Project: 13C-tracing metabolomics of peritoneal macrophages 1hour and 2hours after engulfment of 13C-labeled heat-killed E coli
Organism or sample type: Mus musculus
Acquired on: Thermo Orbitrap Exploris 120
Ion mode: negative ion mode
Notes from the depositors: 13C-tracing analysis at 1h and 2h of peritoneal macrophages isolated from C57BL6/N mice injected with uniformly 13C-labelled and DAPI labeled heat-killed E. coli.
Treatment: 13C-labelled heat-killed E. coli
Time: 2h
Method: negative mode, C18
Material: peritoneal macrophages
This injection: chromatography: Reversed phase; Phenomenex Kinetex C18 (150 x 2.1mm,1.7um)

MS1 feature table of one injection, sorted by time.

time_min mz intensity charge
1.97 243.124 6.2e4 -
1.97 134.897 6.0e4 -
1.98 425.110 3.8e5 -
1.98 709.366 1.9e5 1
1.98 97.328 1.6e5 -
1.98 609.214 1.6e5 -
1.98 125.900 1.2e5 -
1.98 183.012 1.2e5 -
1.98 385.140 1.0e5 -
1.98 81.296 8.6e4 -
1.98 135.045 6.8e4 -
1.98 559.304 2.4e5 -
1.98 129.056 1.6e5 -
1.98 165.019 1.4e5 -
1.98 161.022 1.3e5 -
1.98 98.025 1.0e5 -
1.98 820.967 9.9e4 -
1.98 854.591 9.6e4 -
1.98 183.103 9.3e4 -
1.98 513.237 8.6e4 -
1.99 323.190 2.6e5 -
1.99 407.283 7.6e4 -
1.99 213.186 7.4e4 -
1.99 329.233 3.4e5 -
1.99 485.279 3.0e5 -
1.99 305.192 7.8e4 -
1.99 499.126 7.0e4 -
1.99 135.945 6.9e4 -
2.00 407.187 1.6e5 -
2.00 857.675 1.5e5 -
2.00 297.047 1.1e5 -
2.00 911.963 9.1e4 -
2.00 384.176 8.9e4 -
2.00 329.197 7.5e4 -
2.00 289.054 1.8e5 -
2.00 747.473 1.6e5 1
2.00 439.125 1.4e5 -
2.00 345.192 7.3e4 -
2.01 305.067 5.5e5 -
2.01 271.192 3.6e5 -
2.01 403.196 1.7e5 -
2.01 215.051 1.6e5 -
2.01 285.171 1.1e5 -
2.01 341.044 4.9e5 -
2.01 524.299 4.1e5 -
2.01 473.403 4.0e5 1
2.01 343.041 2.2e5 -
2.01 421.263 1.6e5 -
2.01 716.523 1.4e5 -
2.01 134.865 1.1e5 -
2.01 390.329 8.4e4 -
2.01 347.226 7.7e4 -
2.01 305.176 3.4e5 -
2.01 97.328 2.2e5 -
2.01 449.312 1.2e5 -
2.01 357.228 7.5e4 -
2.02 155.108 1.6e5 -
2.02 299.187 1.4e5 -
2.02 403.138 6.8e4 -
2.02 443.224 6.7e4 -
2.02 237.150 2.9e5 -
2.02 229.145 2.5e5 -
2.02 501.111 2.2e5 -
2.02 507.190 1.1e5 -
2.02 185.082 9.0e4 -
2.03 497.129 1.8e5 -
2.03 93.824 1.6e5 -
2.03 371.226 1.1e5 -
2.03 838.596 9.2e4 -
2.03 738.629 8.2e4 -
2.03 343.177 7.2e4 -
2.03 147.019 7.0e4 -
2.03 779.565 7.0e4 -
2.03 224.028 2.3e5 -
2.03 373.135 1.4e5 -
2.03 395.239 1.3e5 -
2.03 431.105 8.1e4 -
2.03 301.166 7.8e4 -
2.03 134.897 7.0e4 -
2.03 112.015 6.9e4 -
2.04 321.211 2.6e5 -
2.04 841.578 2.5e5 -
2.04 353.215 2.4e5 -
2.04 445.186 2.0e5 -
2.04 225.025 1.7e5 -
2.04 758.919 1.6e5 -
2.04 367.270 1.2e5 -
2.04 153.869 9.5e4 -
2.04 420.152 5.5e5 -
2.04 425.258 4.1e5 -
2.04 351.221 3.2e5 -
2.04 283.192 2.3e5 -
2.04 348.266 1.3e5 -
2.04 776.561 1.1e5 -
2.04 960.025 1.0e5 -
2.04 80.002 9.9e4 -
2.04 967.519 8.3e4 -
2.04 775.905 8.0e4 -
2.05 489.278 4.1e5 -
2.05 285.065 1.3e5 -
2.05 251.114 1.2e5 -
2.05 858.678 1.2e5 -
2.05 855.594 8.8e4 -
2.05 537.384 8.5e4 -
2.05 813.472 7.8e4 -
2.05 253.145 6.7e4 -
2.05 347.094 4.8e5 -
2.05 903.463 4.6e5 2
2.05 526.203 1.6e5 -
2.05 967.017 1.5e5 -
2.05 327.218 1.5e5 -
2.05 513.310 1.3e5 -
2.05 389.237 1.3e5 -
2.05 191.108 1.2e5 -
2.05 393.313 1.2e5 -
2.05 789.417 7.8e4 -
2.06 911.460 4.3e5 2
2.06 781.420 2.0e5 -
2.06 367.168 1.7e5 -
2.06 341.091 1.6e5 -
2.06 749.572 1.3e5 -
2.06 966.008 1.1e5 -
2.06 255.197 1.1e5 -
2.06 187.098 1.1e5 -
2.06 700.529 1.1e5 -
2.06 838.594 1.0e5 -
2.06 221.067 1.0e5 -
2.06 433.262 9.3e4 -
2.06 165.019 8.9e4 -
2.06 829.572 8.1e4 -
2.06 743.543 7.9e4 -
2.06 612.387 7.8e4 -
2.06 195.139 4.0e5 -
2.06 431.220 2.6e5 -
2.06 83.025 2.5e5 -
2.06 871.691 2.3e5 1
2.06 778.559 2.1e5 -
2.06 919.458 2.0e5 2
2.06 375.269 1.5e5 -
2.06 830.591 1.4e5 -
2.06 845.675 1.3e5 -
2.06 390.295 1.2e5 -
2.06 255.160 7.7e4 -
2.06 826.560 2.3e5 -
2.06 87.009 1.2e5 -
2.06 774.545 1.1e5 -
2.06 666.060 9.5e4 -
2.06 813.585 9.3e4 -
2.06 87.801 7.4e4 -
2.06 393.296 7.1e4 -
2.06 98.025 6.4e4 -
2.07 223.134 2.3e5 -
2.07 804.576 1.8e5 -
2.07 598.370 1.1e5 -
2.07 869.611 1.1e5 -
2.07 766.916 3.5e5 -
2.07 758.417 3.2e5 -
2.07 349.091 2.1e5 -
2.07 966.514 1.6e5 -
2.07 341.233 1.2e5 -
2.07 417.089 1.2e5 -
2.07 536.406 1.1e5 -
2.07 291.200 8.0e4 -
2.08 748.569 4.1e5 -
2.08 958.517 3.2e5 2
2.08 169.123 2.7e5 -
2.08 361.242 1.7e5 -
2.08 299.081 1.5e5 -
2.08 795.574 1.2e5 -
2.08 808.512 1.2e5 -
2.08 563.249 9.5e4 -
2.08 299.223 3.6e5 -
2.08 371.244 1.8e5 -
2.08 228.990 1.5e5 -
2.08 351.217 1.5e5 -
2.08 763.532 1.3e5 -
2.08 159.939 1.2e5 -
2.08 97.579 9.6e4 -
2.09 412.170 3.7e5 -
2.09 342.173 2.0e5 -
2.09 780.919 1.4e5 -
2.09 399.252 1.1e5 -
2.09 335.223 1.0e5 -
2.09 207.106 1.0e5 -
2.09 207.139 2.1e5 -
2.09 248.080 2.0e5 -
2.09 359.120 1.8e5 -
2.09 132.868 1.7e5 -
2.09 348.266 1.4e5 -
2.09 838.597 1.2e5 -
2.09 329.233 1.1e5 -
2.09 803.563 1.1e5 -
2.10 241.181 5.7e5 -
2.10 351.217 1.9e5 -
2.10 355.107 1.6e5 -
2.10 777.564 1.2e5 -
2.10 165.019 1.0e5 -
2.10 239.094 9.3e4 -
2.10 241.074 9.0e4 -
2.10 387.275 9.0e4 -
